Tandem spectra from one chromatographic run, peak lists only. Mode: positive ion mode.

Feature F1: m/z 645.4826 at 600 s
strong (>30%): 363.226
medium (5-30%): 95.086 109.103 133.103 170.100 209.112 216.923 294.937 304.967 325.208 363.132 364.191 364.230 365.176 365.231 645.490
weak (<5%): 119.076 145.103 171.112 260.896 287.276 299.116 309.242 318.006 389.197 643.526

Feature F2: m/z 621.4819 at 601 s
strong (>30%): 216.922 226.948 315.233 317.243 318.248 327.222 329.246 335.194 341.225 363.230 539.998
medium (5-30%): 133.102 158.962 206.987 218.920 289.208 289.938 308.911 328.196 328.224 330.213 331.932 339.226 364.228 393.966 395.970 413.977 415.958 455.957 475.990 477.976 478.002 557.993 558.039 619.463 619.507

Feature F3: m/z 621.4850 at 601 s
strong (>30%): 158.960 216.922 226.949 317.245 327.231 328.229 329.237 341.243 477.979 540.012 621.481
medium (5-30%): 132.986 191.103 208.964 212.917 232.920 291.932 315.224 318.241 331.941 333.920 334.231 335.193 354.944 363.208 373.958 393.948 396.951 415.967 455.991 457.944 457.985 475.955 476.008 496.018 558.031

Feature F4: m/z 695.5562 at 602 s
strong (>30%): 695.555
medium (5-30%): 158.964 216.921 218.919 226.946 293.236 419.261 439.307 440.318
weak (<5%): 123.075 125.042 134.995 142.168 158.945 162.046 209.104 216.829 226.895 270.978 286.900 313.042 315.210 329.231 352.879 354.874 365.240 373.175 397.259 409.253 438.326 440.353 457.300 488.297 494.288 495.267 559.527

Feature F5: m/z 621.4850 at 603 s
strong (>30%): 158.961 216.924 226.953 315.217 317.239 327.189 327.228 329.955 455.989 477.991 539.999 558.009
medium (5-30%): 125.993 178.127 226.916 227.930 280.994 289.930 309.955 316.230 318.254 328.241 329.220 341.246 350.989 352.892 353.947 367.267 393.968 413.984 415.971 475.998 494.271 539.940 619.406 619.488

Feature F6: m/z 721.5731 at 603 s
strong (>30%): 721.575
medium (5-30%): 263.235 421.271 439.316
weak (<5%): 95.088 125.135 127.116 131.082 147.120 149.136 157.104 159.110 175.152 216.924 226.948 243.946 245.224 295.210 299.097 301.211 317.209 317.247 329.256 349.232 367.256 381.281 399.208 399.290 421.128 440.307 441.318 457.325 463.345 467.272 685.408 719.574

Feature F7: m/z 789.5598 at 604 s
strong (>30%): 721.571 722.568
medium (5-30%): 158.964 184.073 226.951 439.316 722.377 722.455 723.524 723.583
weak (<5%): 162.050 175.033 218.919 219.056 233.066 275.094 325.206 440.325 471.170 720.589 721.380 724.585 725.533 728.579

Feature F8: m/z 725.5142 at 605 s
strong (>30%): 245.222 263.231 421.268 685.431 686.430 722.574 725.514
medium (5-30%): 123.115 133.099 147.114 153.126 161.133 165.125 179.134 216.922 226.953 246.235 263.189 264.229 295.212 295.261 297.223 317.235 327.231 349.253 381.279 399.284 419.257 421.173 422.273 467.254 687.430 721.567 722.461 723.502 723.577

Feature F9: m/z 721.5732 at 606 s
strong (>30%): 421.274 721.576
medium (5-30%): 129.067 135.124 158.969 175.038 176.062 199.140 216.922 226.954 241.100 245.226 263.182 263.234 295.267 297.208 312.032 381.268 439.313 440.317 467.248 685.434 719.512 719.568
weak (<5%): 162.047 193.143 226.927 242.006 243.200 270.947 273.144 351.228 421.231 457.317 685.379 719.476

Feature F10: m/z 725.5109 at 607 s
strong (>30%): 685.436 686.439 722.573 723.588 725.511
medium (5-30%): 97.098 125.044 135.004 155.085 189.153 217.199 227.105 235.162 245.224 261.229 263.231 267.213 288.251 297.217 319.262 341.240 349.263 419.247 421.267 422.270 439.316 440.318 445.264 446.268 686.275 686.320 687.408 687.458 721.539 723.460 723.537

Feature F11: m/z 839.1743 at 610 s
strong (>30%): 226.950
medium (5-30%): 158.967 216.922 227.952 271.957 294.944 299.071 349.186 362.876 362.933 430.909 498.888 633.589 701.616 707.565 839.169
weak (<5%): 107.971 125.101 225.039 303.010 305.214 336.925 344.949 494.281 497.013 504.410 705.144 773.646 837.610

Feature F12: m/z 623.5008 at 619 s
strong (>30%): 158.963 216.884 216.919 226.953 343.258 393.977 477.988 539.997 558.016 621.948
medium (5-30%): 218.918 245.928 289.938 315.223 331.959 340.235 351.941 365.171 411.985 413.981 414.949 455.988 475.991 479.968 538.014 541.012 621.461 621.818 623.509

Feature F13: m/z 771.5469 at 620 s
strong (>30%): 226.948 703.559 704.563
medium (5-30%): 134.993 158.962 218.907 226.911 294.938 362.925 430.898 705.556 705.594 769.604
weak (<5%): 101.076 200.944 208.882 227.954 441.345 569.214 701.536 703.382 704.103 706.549

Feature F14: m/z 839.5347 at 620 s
strong (>30%): 158.965 226.953 703.560 704.575
medium (5-30%): 169.063 176.070 216.915 227.942 294.925 362.897 374.203 430.905 701.430 703.310 703.363 703.451 704.426 704.492 705.525 705.580

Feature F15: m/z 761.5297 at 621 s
strong (>30%): 184.074 216.919 226.950 411.289 693.544 694.543
medium (5-30%): 158.965 185.083 216.874 217.922 218.920 285.072 287.947 305.235 343.243 352.892 397.209 411.236 412.279 413.251 420.882 448.306 650.710 693.400 695.546 696.461 704.582
weak (<5%): 211.103 227.952 294.930 690.119 759.511

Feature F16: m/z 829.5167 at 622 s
strong (>30%): 216.914 226.945 411.285 693.543 694.543
medium (5-30%): 158.965 160.969 184.070 218.916 226.889 232.125 294.940 305.243 306.202 352.902 354.899 362.922 365.218 411.210 412.291 420.859 420.893 430.916 488.869 694.364 695.536 703.587 704.551 761.520

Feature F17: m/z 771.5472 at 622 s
strong (>30%): 226.951
medium (5-30%): 158.965 294.936 362.926 430.916 703.576 704.574 705.565 706.602
weak (<5%): 200.930 216.935 218.919 226.904 227.933 262.198 294.986 299.124 317.030 317.247 362.859 373.168 376.174 430.884 479.004 701.547 701.604 703.424 704.511 706.564 769.627

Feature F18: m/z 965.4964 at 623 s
strong (>30%): 226.948
medium (5-30%): 158.963 169.119 216.920 218.920 227.957 294.922 299.010 352.880 362.916 373.196 420.872 430.909 617.296 692.799 701.514 899.621
weak (<5%): 184.173 218.037 300.188 339.140 354.889 431.026 476.952 693.571 694.545 703.578 830.478 832.631

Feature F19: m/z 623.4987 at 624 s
strong (>30%): 216.919 226.951 341.244 539.997 621.914
medium (5-30%): 121.104 134.987 158.964 200.947 201.947 203.145 218.918 267.992 280.999 283.206 294.934 303.962 317.234 329.240 329.954 330.243 331.897 331.966 343.269 352.875 353.950 356.952 393.955 413.973 416.941 455.971 475.980 477.985 558.024 621.418 621.839

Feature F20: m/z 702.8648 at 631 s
strong (>30%): 226.952
medium (5-30%): 158.965 362.927
weak (<5%): 95.088 131.072 147.117 159.963 176.063 226.887 227.953 228.957 243.202 245.224 294.921 315.230 355.141 363.917 399.288 419.241 419.272 430.906 699.586

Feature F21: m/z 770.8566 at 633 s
strong (>30%): 226.951
medium (5-30%): 158.964 294.938 362.923 430.910 705.603
weak (<5%): 132.978 146.069 200.948 216.915 225.961 227.956 364.923 369.211 415.042 488.352 703.535 705.569

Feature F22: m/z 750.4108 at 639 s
strong (>30%): 709.383 710.382 711.380
medium (5-30%): 226.949 712.375
weak (<5%): 158.962 216.921 616.563 693.341 709.189 711.258 712.310

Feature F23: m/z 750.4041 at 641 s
strong (>30%): 709.378 710.381 711.379
medium (5-30%): 712.376
weak (<5%): 616.567 693.354 709.199 710.249 711.220 713.389 750.405

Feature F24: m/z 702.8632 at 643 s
strong (>30%): 226.951 421.269
medium (5-30%): 147.122 158.964 199.165 245.227 263.236 294.938 297.221 350.249 362.925 381.279 399.295 422.280
weak (<5%): 98.106 123.116 149.135 161.134 163.144 179.159 185.156 189.159 191.180 203.173 216.922 227.955 245.201 246.231 264.231 295.204 295.261 317.250 349.217 349.251 367.270 382.288

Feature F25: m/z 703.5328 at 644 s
strong (>30%): 226.952 263.238 421.273 703.535
medium (5-30%): 139.112 149.131 151.111 158.964 161.131 165.127 175.150 179.181 181.153 189.166 245.225 246.232 264.237 294.938 295.261 297.229 317.246 349.253 367.270 381.282 399.281 399.305 421.200 422.287
weak (<5%): 111.113 119.088 121.102 141.126 163.144 165.161 350.258 362.923

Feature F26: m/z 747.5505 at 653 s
strong (>30%): 679.567 680.571
medium (5-30%): 135.007 162.044 200.953 226.949 270.980 336.911 680.443 681.562 709.388 710.404
weak (<5%): 287.065 347.256 389.229 424.317 441.315 442.332 614.945 682.534 687.625

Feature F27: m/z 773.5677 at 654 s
strong (>30%): 226.949 705.581 706.584
medium (5-30%): 158.963 294.945 706.533 707.582
weak (<5%): 132.986 162.051 226.878 227.936 227.956 230.985 305.247 362.923 424.306 430.913 441.254 704.564 705.357 706.328 706.457 707.433 707.495 708.598

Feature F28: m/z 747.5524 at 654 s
strong (>30%): 679.560 680.567
medium (5-30%): 158.967 200.954 226.955 270.967 340.045 423.336 679.447 680.482 681.582 709.372 711.364 745.584
weak (<5%): 128.952 135.005 147.122 161.021 184.978 187.029 216.924 264.031 284.217 301.149 336.928 346.193 379.122 457.306 609.345 686.623

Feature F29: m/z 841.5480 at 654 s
strong (>30%): 226.949 705.574 706.566
medium (5-30%): 158.964 294.934 362.917 430.914 706.478 707.548 707.593
weak (<5%): 176.147 199.082 266.293 288.934 430.871 441.320 463.217 498.886 705.384 705.431 769.597 774.589

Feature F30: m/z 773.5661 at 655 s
strong (>30%): 226.951 705.578 706.573
medium (5-30%): 158.961 227.950 362.923 706.483 707.491 707.600
weak (<5%): 163.023 176.064 259.960 274.117 294.933 299.006 301.999 430.872 430.905 433.005 436.359 705.387 706.431 708.535 708.608

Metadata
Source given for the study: animalia
MS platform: maXis
Preparation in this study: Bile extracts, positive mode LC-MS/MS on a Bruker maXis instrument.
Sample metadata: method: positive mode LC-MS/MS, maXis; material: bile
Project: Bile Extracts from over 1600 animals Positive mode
